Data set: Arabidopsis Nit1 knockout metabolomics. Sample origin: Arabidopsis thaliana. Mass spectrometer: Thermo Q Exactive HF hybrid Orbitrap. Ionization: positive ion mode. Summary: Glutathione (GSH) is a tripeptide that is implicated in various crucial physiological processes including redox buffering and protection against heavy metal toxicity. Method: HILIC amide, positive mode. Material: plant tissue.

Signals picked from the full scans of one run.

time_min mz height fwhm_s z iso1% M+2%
7.73 384.1152 6.4e5 4 - - -
7.73 524.1382 6.2e5 2 1 19 -
7.74 98.0602 2.5e6 3 1 6 -
7.74 129.0369 1.2e6 3 - - -
7.74 213.1238 5.7e5 7 - - -
7.74 203.0528 3.0e6 2 1 7 -
7.74 333.1160 1.0e6 5 1 13 -
7.75 219.0267 1.7e6 2 1 6 10
7.75 175.1191 1.0e6 6 1 8 -
7.75 205.1184 9.5e5 2 - - -
7.76 148.0249 1.6e6 3 1 7 9
7.76 191.1214 1.5e6 18 - - -
7.76 461.0011 1.1e6 2 1 12 21
7.76 445.0270 9.7e5 2 1 19 -
7.76 84.0445 8.9e5 19 - - -
7.76 292.2022 5.5e5 3 1 16 -
7.77 77.5177 7.4e5 3 - - -
7.78 118.0652 1.8e6 6 - - -
7.78 129.0369 1.3e6 8 - - -
7.78 400.1468 6.1e5 3 1 17 -
7.79 122.0813 3.6e6 2 1 4 -
7.79 231.1705 1.4e6 3 1 9 -
7.79 245.0060 1.0e6 3 1 10 -
7.79 334.1876 6.3e5 2 1 17 -
7.79 132.0656 5.7e5 4 - - -
7.80 229.0321 1.3e6 3 1 9 -
7.81 321.1158 1.3e6 3 1 13 -
7.81 220.1181 9.9e5 2 - - -
7.81 337.0898 9.4e5 3 - - -
7.81 187.1079 9.7e5 2 - - -
7.82 118.0863 3.2e6 4 - - -
7.82 382.1723 1.2e6 2 1 18 -
7.83 74.0965 4.0e6 2 - - -
7.83 116.0707 2.6e6 2 - - -
7.83 67.5228 1.2e6 3 - - -
7.83 323.1637 9.8e5 3 1 10 -
7.83 292.0794 8.8e5 3 - - -
7.83 67.5240 7.5e5 3 - - -
7.83 308.0533 7.4e5 3 1 14 -
7.84 118.0652 1.9e6 5 - - -
7.84 437.1492 1.6e6 2 1 15 -
7.84 102.1278 1.1e6 5 1 9 -
7.84 235.1112 7.1e5 3 - - -
7.85 261.1084 1.4e6 3 1 11 -
7.85 292.2021 1.3e6 6 1 19 -
7.85 92.0370 6.7e5 2 - - -
7.85 243.1817 6.6e5 2 1 8 -
7.85 116.0707 2.5e6 4 - - -
7.85 233.1862 6.0e5 14 - - -
7.87 222.1161 2.6e6 3 1 10 6
7.87 314.1824 1.0e6 3 1 14 -
7.87 214.0802 6.1e5 13 - - -
7.88 355.1139 9.6e5 3 - - -
7.88 484.1430 8.4e5 2 1 25 -
7.88 377.0959 6.9e5 3 - - -
7.88 300.1081 6.4e5 2 1 17 -
7.88 138.0551 6.0e5 2 - - -
7.88 500.1168 5.9e5 3 1 20 -
7.88 464.2871 2.3e6 2 1 25 -
7.88 244.1658 9.1e5 3 1 14 -
7.88 77.0389 5.5e5 9 - - -
7.90 220.1181 1.7e6 2 1 9 -
7.91 118.0652 1.7e6 6 - - -
7.91 169.0972 1.5e6 8 - - -
7.91 204.0868 8.9e5 3 1 8 -
7.91 178.9928 5.8e5 19 - - -
7.92 230.1025 1.8e6 2 - - -
7.92 180.0690 1.0e6 4 1 8 6
7.93 161.0922 3.8e6 4 1 6 -
7.93 234.1087 1.0e6 2 - - -
7.93 132.0767 8.2e5 1 - - -
7.94 173.0516 7.4e5 2 - - -
7.94 157.0777 6.3e5 2 - - -
7.94 227.0794 5.4e5 3 - - -
7.95 252.1444 4.3e6 2 1 10 -
7.95 189.1235 3.9e6 3 1 11 -
7.95 136.0927 2.5e6 2 - - -
7.95 163.1329 2.2e6 24 - - -
7.95 323.1240 2.0e6 3 1 16 -
7.95 258.1452 1.0e6 3 - - -
7.95 212.1032 6.3e5 2 - - -
7.96 233.1128 8.8e5 4 - - -
7.96 649.1455 7.8e5 5 1 40 -
7.97 144.0656 1.8e6 3 1 5 -
7.97 86.0602 1.5e6 3 - - -
7.97 92.0593 1.1e6 3 - - -
7.97 206.0848 9.5e5 3 - - -
7.97 184.0735 9.2e5 4 - - -
7.97 235.1112 8.4e5 3 - - -
7.97 286.1764 6.3e5 3 - - -
7.98 116.0707 2.4e6 6 - - -
7.98 300.1292 1.4e6 3 1 9 -
7.98 365.1824 9.3e5 3 - - -
7.98 303.1377 9.0e5 3 - - -
7.98 351.1264 5.8e5 3 - - -
7.98 332.1455 2.3e6 3 1 13 -
7.98 337.1397 5.8e5 3 1 21 -
7.99 648.1421 2.4e6 5 - - -
7.99 265.0677 9.4e5 3 - - -
7.99 188.1282 8.4e5 8 - - -
7.99 357.2135 5.4e5 3 - - -
8.00 249.0373 2.9e6 4 1 7 8
8.00 304.1770 2.5e6 3 1 16 -
8.00 266.1600 1.8e6 5 1 12 -
8.00 170.1176 1.0e6 25 - - -
8.00 198.0875 1.0e6 2 - - -
8.01 256.0818 7.9e5 2 - - -
8.02 88.0758 4.5e6 9 - - -
8.02 74.0965 3.6e6 11 - - -
8.02 118.0863 3.1e6 7 - - -
8.02 129.1023 1.7e6 22 1 8 -
8.02 191.1214 7.3e5 7 1 11 -
8.03 275.1240 1.9e6 3 1 14 -
8.04 374.1660 2.3e6 2 1 15 -
8.04 183.0742 1.1e6 4 - - -
8.04 214.0802 6.5e5 6 - - -
8.04 199.0480 6.1e5 4 - - -
8.05 302.1448 3.3e6 2 1 10 3
8.05 330.1760 2.2e6 2 1 11 -
8.05 148.0969 1.4e6 3 1 10 -
8.05 205.1184 1.4e6 5 - - -
8.05 285.1182 1.0e6 2 1 10 -
8.05 123.0652 9.1e5 3 - - -
8.05 265.1219 5.9e5 3 - - -
8.05 429.0289 2.2e6 3 1 13 14
8.05 408.0996 1.8e6 3 1 14 8
8.06 132.0656 2.3e6 2 - - -
8.07 258.1186 2.1e6 3 1 9 -
8.07 129.0659 1.2e6 2 - - -
8.07 212.0226 7.7e5 2 - - -
8.07 223.0814 7.6e5 3 1 13 -
8.07 351.1265 6.6e5 3 - - -
8.08 146.0811 2.0e6 3 1 8 -
8.08 192.0690 1.4e6 2 - - -
8.08 191.1028 2.7e6 3 1 8 -
8.08 130.0500 2.3e6 4 1 7 -
8.08 395.1929 1.6e6 3 1 21 -
8.08 335.0952 7.4e5 9 1 11 -
8.09 879.8793 1.1e6 3 - - -
8.09 880.0806 9.1e5 3 - - -
8.11 880.2807 6.3e5 3 - - -
8.11 189.1235 3.9e6 2 1 9 -
8.11 197.0898 2.5e6 3 - - -
8.11 134.0973 2.4e6 2 - - -
8.11 213.0639 1.9e6 3 - - -
8.11 287.0698 1.7e6 2 1 14 -
8.11 159.0764 1.3e6 2 - - -
8.11 404.1767 1.1e6 2 1 14 -
8.11 234.0668 9.5e5 8 1 19 -
8.11 879.6792 9.5e5 3 1 15 -
8.11 112.0870 9.4e5 3 - - -
8.11 83.0604 9.0e5 3 - - -
8.11 92.0370 5.7e5 2 - - -
8.11 268.0818 5.4e5 15 - - -
8.11 429.1327 5.3e5 3 1 22 -
8.12 249.0373 4.0e6 6 1 7 9
8.12 217.1185 1.3e6 3 1 11 -
8.12 156.1132 8.3e5 47 - - -
8.12 200.1760 7.0e5 3 - - -
8.13 84.0445 1.6e6 3 - - -
8.13 330.1396 1.0e6 3 - - -
8.13 142.0475 9.6e5 3 - - -
8.13 280.0851 7.3e5 3 - - -
8.14 164.0919 7.9e5 3 - - -
8.14 248.0321 3.1e6 3 - - -
8.14 118.0652 1.9e6 9 - - -
8.14 210.0962 1.2e6 3 - - -
8.14 232.0582 1.1e6 3 - - -
8.14 329.1344 9.7e5 2 - - -
8.14 162.0948 9.1e5 3 - - -
8.15 147.0765 2.2e6 8 - - -
8.15 187.1079 2.1e6 2 - - -
8.15 219.0977 1.4e6 5 - - -
8.15 203.1140 1.3e6 4 - - -
8.15 221.0957 1.1e6 2 - - -
8.15 230.0823 1.0e6 2 - - -
8.15 177.0871 9.5e5 3 - - -
8.15 243.0743 9.4e5 2 - - -
8.15 246.0562 9.3e5 3 - - -
8.15 227.1005 7.7e5 2 - - -
8.15 564.1985 7.0e5 3 1 33 -
8.15 258.1104 6.5e5 6 - - -
8.15 164.0707 6.3e5 3 - - -
8.16 173.0923 3.0e6 3 - - -
8.16 293.0845 1.2e6 3 - - -
8.17 214.1015 6.5e5 17 - - -
8.17 229.0321 5.6e5 3 - - -
8.18 244.0947 2.4e6 3 1 7 -
8.18 286.0924 2.2e6 7 1 15 -
8.18 184.0727 1.9e6 6 1 5 -
8.18 351.0691 6.4e5 6 1 13 -
8.18 305.0273 5.8e5 3 - - -
8.19 175.1191 2.1e6 16 1 8 -
8.19 134.0812 1.2e6 1 - - -
8.19 381.0798 6.6e5 5 - - -
8.20 214.0803 7.5e5 4 - - -
8.20 88.0758 4.3e6 11 - - -
8.20 90.0551 2.2e6 3 1 4 -
8.20 131.1292 2.1e6 4 - - -
8.20 365.1059 1.2e6 4 1 17 -
